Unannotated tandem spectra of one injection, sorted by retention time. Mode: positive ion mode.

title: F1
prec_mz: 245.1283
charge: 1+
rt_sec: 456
mzs: [217.1332, 120.0808, 70.0652, 200.1070, 131.0492, 245.1284, 228.1015, 172.1121, 217.2727]
intensities: [100, 73, 5, 5, 4, 3, 2, 1, 1]

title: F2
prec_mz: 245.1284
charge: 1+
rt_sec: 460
mzs: [217.1329, 120.0806, 200.1067, 131.0491, 70.0651, 228.1015, 218.1364, 172.1119, 217.2717]
intensities: [100, 74, 5, 4, 4, 2, 2, 1, 1]

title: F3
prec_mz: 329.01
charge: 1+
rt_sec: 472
mzs: [252.9969, 250.9999, 174.9920, 176.9890, 98.9842, 252.0032, 273.8178, 284.1391, 310.1539, 175.9955, 204.2185, 284.0785, 264.1035, 253.1707]
intensities: [100, 54, 33, 16, 13, 9, 8, 3, 1, 1, 1, 1, 1, 1]

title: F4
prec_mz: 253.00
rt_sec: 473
mzs: [98.9843, 174.9921, 176.9891, 199.1423, 204.2207, 75.9963, 119.1108, 136.9442, 57.0487, 78.9097, 98.0086, 88.0374, 66.0963]
intensities: [100, 68, 64, 6, 5, 3, 3, 3, 3, 3, 3, 3, 3]

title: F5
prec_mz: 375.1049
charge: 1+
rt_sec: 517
mzs: [245.0418, 273.8178, 171.0628, 357.0943, 329.0047, 285.0726, 246.0450, 301.0684, 284.0783, 199.1541, 329.2146, 265.8204, 248.0235, 245.2961]
intensities: [100, 51, 45, 37, 34, 15, 11, 10, 9, 9, 8, 7, 7, 7]

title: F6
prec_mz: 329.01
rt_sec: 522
mzs: [252.9971, 251.0001, 174.9921, 176.9892, 98.9843, 252.0035, 273.8181, 269.1494, 284.0782, 204.2134, 264.1038, 199.1537, 252.0538, 253.1719]
intensities: [100, 54, 33, 16, 14, 9, 9, 6, 2, 2, 1, 1, 1, 1]

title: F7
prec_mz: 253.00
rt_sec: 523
mzs: [98.9843, 174.9922, 176.9892, 204.2160, 139.8632, 211.9822, 158.1211, 72.1035, 232.7554, 199.7610, 199.1570, 77.9971, 179.0086, 70.0820]
intensities: [100, 67, 64, 6, 4, 3, 3, 3, 3, 3, 3, 3, 3, 3]

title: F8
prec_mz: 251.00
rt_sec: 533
mzs: [174.9921, 98.9843, 204.2151, 199.1638, 216.8981, 227.1600, 70.0214, 199.8858, 156.0509, 105.8903, 111.0542, 101.1010, 134.1228, 71.9627]
intensities: [100, 67, 3, 2, 2, 2, 2, 2, 2, 2, 2, 2, 2, 2]

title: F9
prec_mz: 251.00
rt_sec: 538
mzs: [174.9922, 98.9843, 199.1672, 204.2139, 216.0184, 117.0043, 174.0075, 92.9722, 197.2124, 57.9081, 146.8938, 108.0541, 155.1180, 63.0402]
intensities: [100, 71, 3, 3, 2, 2, 2, 2, 2, 2, 2, 1, 1, 1]

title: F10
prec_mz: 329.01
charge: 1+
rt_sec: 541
mzs: [252.9969, 250.9999, 174.9920, 176.9890, 98.9842, 273.8177, 252.0032, 189.0545, 251.0366, 283.0635, 284.0780, 199.1644, 252.0668, 175.9950]
intensities: [100, 55, 33, 16, 12, 8, 7, 3, 2, 2, 1, 1, 1, 1]

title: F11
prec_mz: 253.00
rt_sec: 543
mzs: [98.9843, 174.9922, 176.9892, 204.2122, 199.1567, 199.9717, 92.8573, 204.8044, 104.0725, 120.9824, 68.9111, 106.8745, 79.9560, 173.0143]
intensities: [100, 68, 60, 5, 5, 3, 3, 3, 3, 3, 3, 3, 3, 3]

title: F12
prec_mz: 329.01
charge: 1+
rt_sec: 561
mzs: [252.9970, 251.0001, 174.9921, 176.9891, 98.9843, 252.0036, 305.0712, 273.8186, 271.9751, 253.1717, 272.9491, 204.2161, 272.2564, 273.0516]
intensities: [100, 55, 35, 14, 14, 8, 2, 2, 1, 1, 1, 1, 1, 1]

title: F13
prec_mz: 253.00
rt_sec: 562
mzs: [98.9843, 176.9892, 174.9921, 204.2185, 236.0702, 175.9955, 199.1681, 181.9415, 70.9426, 123.8384, 239.1983, 210.7816, 152.0460, 171.8931]
intensities: [100, 66, 66, 6, 6, 4, 4, 4, 3, 3, 3, 3, 3, 3]

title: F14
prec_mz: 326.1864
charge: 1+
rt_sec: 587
mzs: [181.1335, 251.0001, 174.9923, 182.1369, 298.1916, 98.9843, 309.2273, 273.8176, 307.0796, 251.1386, 284.0776]
intensities: [100, 42, 13, 8, 4, 4, 4, 2, 2, 1, 1]

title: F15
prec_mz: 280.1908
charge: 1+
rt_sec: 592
mzs: [262.1800, 149.0234, 263.1836, 205.0857, 150.0268, 222.9689, 167.0341, 234.1852, 273.8179, 273.0518, 199.1793, 272.0778, 272.1946, 252.0840]
intensities: [100, 74, 17, 7, 6, 4, 3, 3, 2, 1, 1, 1, 1, 1]

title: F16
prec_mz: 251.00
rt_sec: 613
mzs: [174.9921, 98.9842, 204.2184, 199.1566, 193.0023, 73.0435, 226.7668, 72.0644, 64.9187, 212.8627, 244.9716, 199.2469, 217.9051, 223.9143]
intensities: [100, 72, 3, 2, 2, 2, 2, 2, 2, 2, 2, 2, 2, 2]

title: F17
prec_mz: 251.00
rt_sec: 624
mzs: [174.9921, 98.9843, 193.0024, 204.2218, 199.2059, 84.9148, 140.0104, 69.9687, 244.1610, 242.7722, 158.8167, 64.8857, 67.9652, 243.7363]
intensities: [100, 83, 3, 3, 3, 2, 2, 2, 2, 2, 2, 2, 2, 2]

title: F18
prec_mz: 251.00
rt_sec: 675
mzs: [174.9922, 98.9843, 199.1664, 82.9901, 216.0173, 123.0492, 157.0155, 67.8956, 148.1723, 161.8014, 222.8483, 103.9310, 58.9676]
intensities: [100, 72, 2, 2, 2, 2, 2, 2, 2, 2, 2, 1, 1]

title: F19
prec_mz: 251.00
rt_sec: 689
mzs: [174.9922, 98.9843, 199.1562, 204.2246, 182.8970, 175.0677, 235.7299, 189.9948, 108.0956, 112.9879, 62.0266]
intensities: [100, 74, 3, 2, 2, 2, 2, 2, 2, 2, 2]

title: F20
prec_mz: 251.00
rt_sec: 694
mzs: [174.9921, 98.9843, 199.1557, 193.0028, 68.8994, 144.1363, 228.7692, 118.0807, 154.8631, 242.2633, 157.0629, 243.9744, 155.9570, 75.8981]
intensities: [100, 68, 2, 2, 2, 2, 2, 2, 2, 2, 2, 2, 2, 2]

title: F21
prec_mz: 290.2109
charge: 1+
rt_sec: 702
mzs: [262.2164, 272.2007, 192.1383, 179.1304, 178.1226, 204.1383, 136.0758, 206.1539, 180.1382, 263.2198, 122.0601, 160.1122, 234.1490, 234.1851]
intensities: [100, 30, 23, 19, 15, 15, 10, 9, 7, 7, 7, 6, 4, 4]

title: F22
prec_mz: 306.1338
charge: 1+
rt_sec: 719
mzs: [232.0964, 214.0862, 176.0705, 288.1228, 130.0652, 273.8180, 263.1177, 276.1228, 263.1025, 186.0912, 232.2496, 288.9548, 131.0703]
intensities: [100, 22, 20, 12, 5, 3, 2, 2, 2, 2, 1, 1, 1]

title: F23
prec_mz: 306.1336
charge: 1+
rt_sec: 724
mzs: [232.0966, 214.0862, 176.0706, 288.1228, 279.1126, 273.8177, 263.1175, 233.1567, 130.0653, 288.9548, 158.0598, 186.0915, 264.1043, 284.0786]
intensities: [100, 18, 18, 13, 10, 8, 8, 4, 3, 2, 2, 2, 1, 1]

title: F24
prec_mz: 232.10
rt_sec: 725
mzs: [130.0652, 176.0706, 199.1616, 136.8342, 154.9525, 76.0408, 98.0624, 133.0702, 76.9151, 88.0225, 55.9419, 51.0166, 66.9834, 84.9521]
intensities: [100, 12, 6, 3, 3, 3, 3, 3, 3, 3, 2, 2, 2, 2]

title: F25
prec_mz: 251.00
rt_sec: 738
mzs: [174.9921, 98.9843, 203.7944, 200.1320, 204.2226, 144.8242, 106.0320, 95.0184, 104.0938, 214.8694, 240.1406, 89.0622, 170.9999, 111.0752]
intensities: [100, 75, 2, 2, 2, 2, 2, 2, 2, 2, 2, 2, 2, 1]

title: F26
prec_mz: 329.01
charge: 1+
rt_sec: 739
mzs: [252.9971, 251.0001, 174.9921, 176.9892, 98.9843, 273.8179, 252.0035, 175.9953, 204.2249, 284.0795, 252.0666, 264.1026, 265.8602]
intensities: [100, 52, 34, 15, 13, 9, 8, 2, 1, 1, 1, 1, 1]

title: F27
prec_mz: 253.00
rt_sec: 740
mzs: [98.9843, 176.9892, 174.9922, 199.1683, 207.2346, 86.1186, 128.0673, 137.8267, 230.9428, 87.9185, 116.9820, 174.8903, 89.0769, 143.9075]
intensities: [100, 70, 63, 6, 4, 4, 4, 3, 3, 3, 3, 3, 3, 3]

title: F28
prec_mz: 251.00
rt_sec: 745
mzs: [174.9922, 98.9843, 204.2314, 199.1502, 117.8963, 244.9248, 198.0331, 193.0027, 213.0862, 240.1907, 201.8227, 67.0429, 247.8053, 105.9565]
intensities: [100, 66, 3, 3, 2, 2, 2, 2, 2, 2, 2, 2, 2, 2]

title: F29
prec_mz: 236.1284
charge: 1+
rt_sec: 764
mzs: [208.1330, 152.0705, 179.1065, 204.1017, 148.1120, 218.1173, 110.0602, 180.1102, 178.0863, 217.1585, 217.1951, 208.2631, 176.1069, 101.0600]
intensities: [100, 21, 14, 4, 4, 3, 2, 2, 2, 1, 1, 1, 1, 1]

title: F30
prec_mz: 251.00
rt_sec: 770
mzs: [174.9922, 98.9843, 216.0188, 199.1725, 193.0027, 141.1133, 125.9039, 72.9964, 59.9335, 115.1226, 140.9383, 74.9198, 110.1406, 100.9082]
intensities: [100, 71, 3, 3, 2, 2, 2, 2, 2, 2, 2, 2, 2, 2]

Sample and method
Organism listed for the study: Bacteria
Instrument: LTQ Orbitrap
Preparation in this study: Strains fermented 1 week in ISP-2 with sea salt and HP-20 resin at 25 C; cells and resin extracted twice with ethyl acetate; LTQ Orbitrap, positive mode, processed in MZmine.
Method: LTQ Orbitrap positive mode
Material: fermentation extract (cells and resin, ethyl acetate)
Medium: ISP-2 broth with sea salt
Strain: isolate KP125
Study: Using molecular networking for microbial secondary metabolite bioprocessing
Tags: Actinomycetes, Bacillus
